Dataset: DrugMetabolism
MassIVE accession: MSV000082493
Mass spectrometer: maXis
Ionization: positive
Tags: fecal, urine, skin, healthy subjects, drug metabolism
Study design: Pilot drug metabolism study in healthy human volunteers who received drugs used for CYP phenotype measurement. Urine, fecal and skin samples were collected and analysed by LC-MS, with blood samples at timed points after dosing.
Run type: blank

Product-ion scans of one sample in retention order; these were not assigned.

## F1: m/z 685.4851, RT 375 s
117.086 43
155.078 35
155.097 35
175.130 74
217.177 36
233.117 33
337.110 100
342.217 37
366.128 36
389.252 38

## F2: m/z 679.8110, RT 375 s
117.088 3
233.172 2
267.175 2
337.104 38
338.107 11
365.135 100
366.138 24
367.136 4
438.282 2
496.331 2

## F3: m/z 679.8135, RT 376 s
117.083 5
247.828 8
248.168 3
305.870 3
337.103 53
338.103 8
365.136 100
366.139 26
467.812 3
496.329 3

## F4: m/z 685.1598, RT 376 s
115.069 100
117.084 85
175.128 84
233.173 71
267.176 78
338.108 52
349.253 57
367.139 79
438.277 78
679.483 54

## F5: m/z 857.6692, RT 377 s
119.949 7
175.137 9
228.821 10
338.096 18
363.915 7
421.229 7
438.288 9
606.307 8
854.609 9
857.675 100

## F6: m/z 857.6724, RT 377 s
117.083 7
157.104 7
175.128 7
215.162 9
284.265 6
370.835 7
483.357 7
583.924 6
853.713 9
857.665 100

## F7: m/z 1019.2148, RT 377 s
217.178 20
264.176 9
310.193 7
331.236 8
337.111 13
476.847 7
535.263 7
749.506 7
780.341 6
1019.206 100

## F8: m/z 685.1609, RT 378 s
117.084 67
166.123 87
337.095 100
339.111 96
365.138 93
366.145 57
380.252 79
657.481 64
679.469 61
682.285 63

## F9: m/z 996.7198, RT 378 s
115.071 17
117.084 18
166.125 16
175.132 19
233.169 19
262.199 15
291.215 14
337.101 100
338.104 11
686.437 12

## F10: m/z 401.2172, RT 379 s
115.964 19
163.072 13
352.684 12
354.182 11
368.991 12
370.010 16
378.005 39
378.993 14
389.721 9
399.308 100

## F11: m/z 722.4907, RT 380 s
117.086 14
175.130 13
439.202 14
495.266 15
551.331 31
607.391 43
608.402 19
663.455 100
664.457 57
685.437 14

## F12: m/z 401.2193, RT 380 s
163.068 31
199.071 12
316.979 14
352.676 80
353.676 18
354.187 23
357.994 15
368.013 17
389.714 15
399.309 100

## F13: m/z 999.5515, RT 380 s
117.087 6
137.106 4
175.127 4
233.174 4
262.194 4
291.215 5
337.103 100
338.106 22
685.435 14
999.557 4

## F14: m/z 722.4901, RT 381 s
175.129 8
495.264 17
551.330 28
552.330 7
607.393 36
608.395 21
663.453 100
664.457 42
665.463 11
685.435 14

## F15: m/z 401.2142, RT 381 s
163.074 21
339.987 14
352.678 100
353.178 38
354.176 17
357.990 11
367.996 17
378.001 14
381.184 9
399.310 54

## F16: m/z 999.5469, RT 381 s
117.085 5
157.116 4
175.130 4
204.151 7
233.173 13
291.216 5
337.104 100
338.108 23
685.433 14
686.445 6

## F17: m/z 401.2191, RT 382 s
163.071 20
278.077 12
352.679 100
353.186 38
353.675 40
354.178 20
376.998 10
378.003 16
387.011 20
399.308 45

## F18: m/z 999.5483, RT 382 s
117.086 3
175.132 5
233.173 8
291.220 6
337.104 100
338.106 19
339.113 4
685.434 17
686.442 14
687.435 3

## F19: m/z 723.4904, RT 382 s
439.202 9
495.266 18
551.328 24
552.330 8
607.392 36
608.394 15
663.454 100
664.457 47
665.456 10
685.436 25

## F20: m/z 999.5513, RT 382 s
117.087 8
175.128 9
233.174 3
262.196 4
291.215 6
337.103 100
338.106 16
339.109 4
685.435 17
686.440 6

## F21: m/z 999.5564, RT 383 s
117.085 4
159.127 3
175.129 6
204.147 3
233.176 9
337.104 100
338.108 15
657.484 3
685.434 12
686.442 7

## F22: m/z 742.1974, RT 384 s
117.087 39
137.101 36
175.132 39
233.174 27
299.060 100
300.066 42
359.025 41
430.097 38
503.114 31
738.586 27

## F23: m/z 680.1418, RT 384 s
108.082 3
233.173 5
247.826 3
337.105 51
338.109 7
365.135 100
366.139 19
438.789 4
551.328 3
663.457 6

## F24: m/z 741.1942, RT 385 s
117.088 21
239.093 29
299.060 100
300.065 28
355.070 23
415.036 24
429.090 42
503.109 34
504.109 32
737.588 23

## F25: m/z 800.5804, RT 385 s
99.075 26
117.088 100
137.101 25
157.119 26
166.130 17
175.129 49
233.172 53
234.181 21
291.216 18
797.644 30

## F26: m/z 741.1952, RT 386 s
175.127 41
239.094 38
299.059 100
355.069 38
359.029 36
429.087 56
430.091 35
431.088 38
503.105 47
504.105 34

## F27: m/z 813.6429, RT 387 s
101.093 6
117.081 5
157.120 6
273.184 5
365.124 7
389.257 6
438.279 7
641.929 6
810.524 5
813.643 100

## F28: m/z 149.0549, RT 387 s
94.076 8
105.030 12
132.047 5
132.091 6
139.964 6
149.055 100

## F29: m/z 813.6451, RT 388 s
99.075 6
175.134 6
199.133 5
283.260 6
337.105 5
409.266 5
496.337 5
554.356 6
795.536 5
813.642 100

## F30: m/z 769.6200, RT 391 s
81.024 9
101.091 8
117.085 16
166.127 16
178.123 8
186.120 10
203.128 8
233.173 19
235.154 8
769.622 100

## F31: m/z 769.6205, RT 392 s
157.120 7
175.131 7
224.166 6
291.214 7
456.321 8
487.325 7
679.468 6
762.892 6
767.623 6
769.612 100

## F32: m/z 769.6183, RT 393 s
90.060 3
117.087 7
137.103 5
175.130 3
186.121 3
233.166 4
284.263 3
293.695 3
489.813 3
769.613 100

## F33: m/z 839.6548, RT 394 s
137.106 13
157.118 11
159.140 9
283.266 17
284.266 11
300.184 8
337.116 9
379.230 8
835.532 11
839.657 100

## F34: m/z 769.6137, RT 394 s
75.034 4
99.074 3
108.080 5
117.086 7
175.131 4
233.171 3
283.267 4
302.198 5
484.856 4
769.617 100

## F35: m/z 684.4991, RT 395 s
99.074 31
108.082 67
117.086 100
159.139 31
166.126 33
175.131 68
233.174 54
291.214 41
337.106 67
366.140 40

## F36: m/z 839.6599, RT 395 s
115.069 8
117.085 7
181.061 4
286.857 5
291.214 6
389.215 5
447.028 5
488.320 5
542.368 7
839.656 100

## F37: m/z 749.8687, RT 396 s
99.081 12
108.083 32
117.085 44
137.101 15
175.132 15
195.144 17
233.176 15
283.263 100
284.264 25
505.333 14

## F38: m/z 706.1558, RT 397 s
108.082 4
117.084 3
175.129 6
233.183 4
247.831 3
283.259 4
365.137 100
366.139 17
367.134 5
706.147 17

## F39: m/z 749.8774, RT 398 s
99.074 17
108.080 27
115.071 16
117.087 58
175.129 35
195.146 26
233.173 36
283.263 100
284.259 26
505.341 18

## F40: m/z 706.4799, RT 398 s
99.073 4
117.087 16
137.103 4
233.173 8
283.263 7
337.091 3
365.136 100
366.109 4
366.142 17
706.477 18

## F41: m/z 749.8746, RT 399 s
99.074 16
117.087 65
137.098 24
157.116 19
175.127 37
233.172 26
235.163 16
283.263 100
302.215 16
447.293 20

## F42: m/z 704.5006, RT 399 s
117.090 4
157.114 4
166.123 6
175.136 8
283.265 11
309.856 6
365.135 100
366.135 12
366.171 6
701.487 4

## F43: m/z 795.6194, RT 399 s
117.082 14
157.121 15
175.131 30
233.174 43
271.874 11
283.270 9
311.297 11
525.344 13
583.396 10
795.631 100

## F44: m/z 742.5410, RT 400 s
108.081 35
115.071 24
117.085 78
137.103 27
157.115 22
159.135 21
166.122 24
175.130 100
195.148 25
233.172 33

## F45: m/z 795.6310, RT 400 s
99.074 12
117.086 11
157.118 22
174.068 9
175.129 18
186.120 20
228.833 14
233.172 18
791.521 9
795.634 100

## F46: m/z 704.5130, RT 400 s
117.087 5
174.072 4
175.126 5
225.177 3
233.173 3
283.263 17
365.135 100
366.139 13
367.140 4
409.271 4

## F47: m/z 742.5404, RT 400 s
101.090 17
108.080 31
115.070 30
117.087 100
137.105 35
166.126 21
175.129 45
204.153 16
233.170 37
283.262 25

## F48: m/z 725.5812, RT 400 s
117.082 6
440.201 6
551.329 11
607.394 15
608.398 11
663.456 38
664.468 12
685.438 10
692.717 7
725.589 100

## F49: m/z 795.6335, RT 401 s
101.090 13
117.088 24
175.127 27
233.180 12
283.263 9
291.212 9
337.104 16
349.260 9
467.318 9
795.632 100

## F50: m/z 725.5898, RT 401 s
117.088 4
495.258 5
551.333 4
608.395 4
663.450 25
664.456 11
665.456 7
685.432 7
686.433 5
725.589 100

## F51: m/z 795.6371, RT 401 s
101.088 7
117.090 25
175.127 12
217.175 11
233.174 12
291.212 10
309.281 7
351.224 8
467.312 11
795.634 100

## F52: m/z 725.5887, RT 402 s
108.080 4
117.085 9
137.102 3
495.258 3
607.387 9
608.396 4
663.457 18
664.457 11
685.430 5
725.591 100

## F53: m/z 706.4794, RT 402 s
99.072 4
115.069 4
117.087 6
175.126 8
233.174 9
273.186 4
283.260 15
365.137 100
366.144 14
706.486 37

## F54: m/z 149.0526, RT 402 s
105.027 10
115.957 4
149.056 100

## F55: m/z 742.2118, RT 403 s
87.038 21
99.077 13
101.093 14
108.081 15
117.086 100
137.101 30
175.131 44
233.173 35
291.217 16
433.293 16

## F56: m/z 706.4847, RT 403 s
108.080 5
157.117 5
175.129 8
283.268 15
284.266 9
291.219 5
365.135 100
366.140 17
367.159 4
706.483 24

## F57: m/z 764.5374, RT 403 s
99.072 29
101.092 38
115.069 35
117.083 51
166.120 29
175.132 51
233.168 36
283.262 100
291.214 27
706.808 30

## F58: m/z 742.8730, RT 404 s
87.040 23
99.075 23
108.081 29
115.070 30
117.086 93
137.103 25
175.128 100
233.173 56
291.213 27
349.253 24

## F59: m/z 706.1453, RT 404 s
99.072 4
117.087 8
166.123 6
175.130 9
233.175 5
283.260 22
365.135 100
366.144 17
367.145 3
706.149 32

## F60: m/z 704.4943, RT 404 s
117.083 6
175.128 4
195.147 11
215.163 4
233.170 7
283.263 44
284.265 8
365.135 100
366.139 12
635.010 4

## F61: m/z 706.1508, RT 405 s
101.090 8
108.079 7
117.083 7
175.130 13
233.171 8
283.260 42
284.264 8
365.136 100
366.141 13
706.146 42

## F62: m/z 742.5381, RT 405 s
99.075 35
108.081 50
117.086 100
157.113 21
159.133 17
166.120 30
175.130 50
233.173 43
234.178 25
291.217 40

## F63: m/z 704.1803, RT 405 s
108.080 8
117.086 11
159.132 5
175.128 10
195.147 6
283.262 35
284.267 9
365.134 100
366.137 15
563.380 5

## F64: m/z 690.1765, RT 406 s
108.081 96
117.084 84
137.103 100
157.106 34
175.130 90
195.145 38
233.173 58
291.217 35
447.296 40
505.335 51

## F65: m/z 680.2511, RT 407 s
99.075 3
108.080 5
115.069 3
117.086 6
175.128 8
233.172 4
337.104 46
338.107 9
365.135 100
366.142 21

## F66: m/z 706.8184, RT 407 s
117.084 12
157.119 7
175.132 8
283.263 35
284.263 9
365.135 100
366.135 14
367.140 6
704.601 6
706.810 9

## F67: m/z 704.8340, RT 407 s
108.080 6
117.086 9
137.105 8
175.129 6
233.178 5
262.193 5
283.262 32
291.213 5
365.137 100
366.140 15

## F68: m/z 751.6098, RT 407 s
99.074 34
108.082 27
117.086 42
137.102 29
175.130 34
186.121 31
195.146 31
195.802 28
737.498 24
751.608 100

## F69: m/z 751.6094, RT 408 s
117.086 42
166.127 38
175.129 55
186.119 24
215.144 22
233.172 37
253.843 28
273.191 29
291.214 25
751.605 100

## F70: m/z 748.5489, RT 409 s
99.073 37
108.080 79
117.086 100
137.103 48
166.124 70
175.128 86
195.144 49
195.800 40
215.146 51
233.171 70

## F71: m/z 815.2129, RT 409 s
117.086 13
239.092 23
281.054 17
299.056 31
355.070 100
356.072 13
357.067 20
429.087 22
496.334 13
504.108 14

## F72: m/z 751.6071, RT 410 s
99.075 15
115.070 14
117.086 19
137.102 11
166.124 14
175.130 14
195.146 12
233.176 12
291.213 13
751.608 100

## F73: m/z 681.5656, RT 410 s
87.038 5
117.086 13
175.128 9
195.145 4
233.175 8
337.104 47
338.107 13
365.135 100
366.140 27
681.560 21

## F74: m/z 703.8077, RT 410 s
117.085 15
157.118 12
166.125 7
175.131 27
195.148 7
233.169 12
267.175 5
283.265 40
365.134 100
366.135 20

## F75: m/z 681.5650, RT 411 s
108.079 5
115.071 4
117.085 15
175.130 9
233.171 6
337.104 46
338.108 5
365.136 100
366.138 21
681.562 21

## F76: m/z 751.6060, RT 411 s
99.074 15
108.082 13
117.086 31
137.100 16
166.127 14
175.130 12
195.147 15
233.178 15
447.289 14
751.608 100

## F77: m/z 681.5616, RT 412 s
108.079 8
117.086 10
137.103 5
175.129 10
233.175 9
337.103 47
338.107 13
365.135 100
366.139 19
681.565 35

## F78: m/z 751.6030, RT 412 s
108.080 16
117.084 27
175.129 42
186.123 10
195.145 10
195.798 11
215.147 15
233.177 12
244.166 12
751.608 100

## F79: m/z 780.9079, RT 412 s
88.041 16
99.073 25
101.090 16
108.077 22
115.072 36
117.086 100
157.119 19
175.125 59
233.169 48
407.290 16

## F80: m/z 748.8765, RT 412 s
108.080 35
117.087 55
175.129 100
186.122 29
195.142 35
215.150 38
233.174 60
273.190 28
283.265 54
309.281 27

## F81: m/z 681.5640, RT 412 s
108.079 4
117.086 10
166.128 4
175.128 12
233.171 8
337.103 36
338.107 13
365.135 100
366.140 20
681.564 45

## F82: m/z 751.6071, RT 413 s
99.073 15
108.081 10
117.085 25
137.107 15
157.118 8
175.132 16
233.175 18
244.164 15
273.187 9
751.606 100

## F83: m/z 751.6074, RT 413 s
99.075 12
115.069 10
117.084 29
175.130 33
195.149 15
215.145 13
233.173 11
273.185 11
679.465 13
751.606 100

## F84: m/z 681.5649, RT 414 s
108.081 6
115.069 6
117.087 9
175.130 8
233.176 5
337.103 41
338.108 8
365.135 100
366.138 22
681.563 50

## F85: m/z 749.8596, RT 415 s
87.038 29
108.080 45
117.087 30
166.124 100
195.146 54
215.146 35
244.160 39
309.276 70
621.417 36
747.655 29

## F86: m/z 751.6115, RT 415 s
101.091 15
108.080 17
115.070 18
117.086 33
166.125 19
175.129 27
204.152 21
233.173 19
563.384 22
751.603 100

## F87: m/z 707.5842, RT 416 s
99.076 6
108.084 6
117.086 8
175.131 8
233.176 6
284.263 5
291.212 5
365.137 100
366.140 17
707.582 29

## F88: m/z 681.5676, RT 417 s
117.086 6
175.131 3
233.174 5
337.104 46
338.106 9
365.136 100
366.139 18
367.140 3
625.380 3
681.566 47

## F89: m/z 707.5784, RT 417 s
115.072 4
117.083 3
166.121 3
233.164 4
244.163 5
283.259 5
365.136 100
366.137 21
367.140 3
707.581 32

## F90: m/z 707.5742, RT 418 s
108.078 5
117.085 9
175.131 7
186.121 3
233.177 5
235.156 4
284.272 5
365.136 100
366.139 20
707.580 43

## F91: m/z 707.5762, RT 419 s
115.071 5
117.086 8
166.122 3
175.131 7
176.133 3
233.176 6
365.136 100
366.138 24
367.139 4
707.581 63

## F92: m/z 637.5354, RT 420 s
87.041 10
137.102 9
321.162 8
325.201 9
359.092 10
435.251 7
530.937 8
569.983 10
612.923 9
637.538 100

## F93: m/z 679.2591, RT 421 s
117.086 1
175.127 2
283.264 5
284.262 2
337.104 45
338.107 18
365.136 100
366.136 27
367.142 5
676.603 2

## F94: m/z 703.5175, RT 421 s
117.085 15
137.102 10
157.118 10
175.131 21
204.082 5
233.171 8
283.266 7
309.276 10
365.136 100
366.135 18

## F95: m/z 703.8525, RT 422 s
87.039 7
108.082 7
115.071 6
117.086 18
166.125 6
233.176 8
234.174 6
309.280 15
365.135 100
366.142 22

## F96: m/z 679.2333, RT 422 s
108.083 1
158.982 2
283.260 4
337.103 40
337.151 2
338.105 6
365.136 100
366.139 18
367.137 2
676.612 1

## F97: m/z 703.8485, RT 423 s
99.075 10
108.080 19
117.088 15
159.133 7
166.124 9
175.130 27
233.168 11
291.219 9
309.278 15
365.134 100

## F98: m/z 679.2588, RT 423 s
175.128 2
261.837 1
283.259 2
284.264 3
337.103 56
338.108 7
365.087 2
365.135 100
366.137 34
367.144 4

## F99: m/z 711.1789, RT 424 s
117.086 21
166.125 10
175.130 15
215.145 14
233.172 12
365.133 100
366.138 49
707.585 98
708.586 95
709.590 37

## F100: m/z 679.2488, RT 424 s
117.086 2
209.034 1
270.154 1
283.258 3
337.104 53
338.107 7
365.134 100
366.140 29
367.134 3
625.381 2
